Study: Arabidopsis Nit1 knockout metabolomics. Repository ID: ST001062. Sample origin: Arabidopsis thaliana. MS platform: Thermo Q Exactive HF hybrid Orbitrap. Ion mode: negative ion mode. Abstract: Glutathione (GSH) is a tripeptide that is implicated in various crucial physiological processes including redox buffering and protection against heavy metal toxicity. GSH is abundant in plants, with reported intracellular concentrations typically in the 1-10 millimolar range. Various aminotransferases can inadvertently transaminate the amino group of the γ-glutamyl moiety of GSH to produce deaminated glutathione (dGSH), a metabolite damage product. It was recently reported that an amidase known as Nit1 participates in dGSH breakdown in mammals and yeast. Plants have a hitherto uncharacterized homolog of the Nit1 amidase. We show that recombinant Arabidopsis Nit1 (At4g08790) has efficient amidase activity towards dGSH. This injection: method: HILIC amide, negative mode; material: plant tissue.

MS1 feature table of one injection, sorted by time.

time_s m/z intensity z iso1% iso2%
224 91.0024 1.8e6 - - -
224 146.9650 1.5e6 - - -
225 280.0464 1.8e6 1 14 -
225 100.9324 1.7e6 - - -
225 132.8668 8.1e5 - - -
225 385.1142 7.7e5 1 22 -
225 319.9963 2.8e5 - - -
225 89.0232 3.6e6 - - -
225 192.0330 7.4e5 - - -
227 100.9324 1.7e6 - - -
227 91.0024 1.6e6 - - -
227 108.9754 4.9e5 - - -
229 89.0232 3.7e6 - - -
229 207.9320 7.0e5 - - -
229 405.1406 5.4e5 1 20 -
229 493.1756 3.2e6 1 24 -
229 344.0989 1.1e6 1 15 -
229 122.9746 9.5e5 - - -
229 191.9579 6.1e5 - - -
229 252.9249 4.5e5 - - -
229 236.9508 3.7e5 - - -
229 299.0080 2.8e5 - - -
229 442.1393 2.6e5 1 20 -
230 197.8074 3.3e6 - - -
230 195.8104 2.6e6 - - -
230 199.8045 1.5e6 - - -
230 105.0181 3.0e5 - - -
230 509.1703 2.5e5 1 23 -
231 309.1194 3.7e5 1 18 -
231 339.1087 2.4e5 - - -
232 61.9956 4.2e5 - - -
233 91.0024 1.8e6 - - -
233 73.0282 1.6e6 - - -
233 146.9650 1.4e6 - - -
234 72.9918 1.4e6 1 2 -
234 132.8668 9.7e5 - - -
234 115.0026 8.8e5 - - -
234 201.8016 3.3e5 - - -
234 163.0604 2.8e5 - - -
234 122.0236 3.3e5 - - -
235 421.1639 1.1e6 1 20 32
235 153.8677 3.8e5 - - -
235 99.0076 1.6e6 - - -
236 241.8989 3.7e6 - - -
236 146.9650 2.0e6 - - -
236 450.1622 1.0e6 1 23 -
236 464.1777 9.0e5 - - -
236 394.0993 8.6e5 - - -
236 119.0224 6.5e5 - - -
236 195.9055 5.0e5 - - -
236 161.9128 4.0e5 - - -
236 321.0577 3.2e5 - - -
236 239.9035 2.5e5 - - -
237 155.8647 2.7e5 - - -
237 73.0282 3.6e6 1 3 -
237 99.0076 2.2e6 1 4 -
237 217.9706 3.8e5 - - -
237 503.2141 2.8e5 - - -
237 128.9311 2.5e5 - - -
237 281.8552 2.3e5 - - -
238 91.0024 1.8e6 - - -
238 377.1093 1.6e6 - - -
238 132.8668 8.8e5 - - -
238 277.8610 8.7e5 - - -
238 279.8581 7.5e5 - - -
238 216.9442 4.5e5 - - -
238 149.0446 4.3e5 - - -
238 189.0763 3.8e5 1 6 -
238 113.0233 3.0e5 - - -
238 201.9964 2.9e5 - - -
238 273.0021 2.7e5 - - -
238 235.9185 2.7e5 - - -
238 115.9196 4.2e5 - - -
239 101.0232 4.6e5 - - -
239 61.9962 3.9e5 - - -
240 118.0216 1.8e6 - - -
240 378.1127 2.7e5 1 30 -
240 367.0803 2.6e5 - - -
240 104.0341 2.5e5 - - -
240 131.0339 2.3e5 - - -
241 240.0360 6.0e5 1 9 -
241 243.0640 3.6e5 - - -
241 213.0168 4.7e5 1 6 31
242 72.9918 1.3e6 - - -
242 231.9315 6.3e5 - - -
242 167.0454 5.8e5 1 9 -
242 173.0448 5.1e5 1 9 -
242 211.0721 3.9e5 - - -
242 148.0606 3.4e5 - - -
242 447.1877 2.9e5 - - -
242 171.0291 5.4e5 1 5 -
242 144.9225 5.4e5 - - -
243 100.9324 1.9e6 - - -
243 255.8222 5.1e5 - - -
243 101.0232 4.7e5 - - -
243 226.1083 3.1e6 1 13 -
243 146.9650 1.5e6 - - -
243 364.0890 9.2e5 - - -
243 135.0652 6.5e5 1 4 -
243 171.0422 4.8e5 - - -
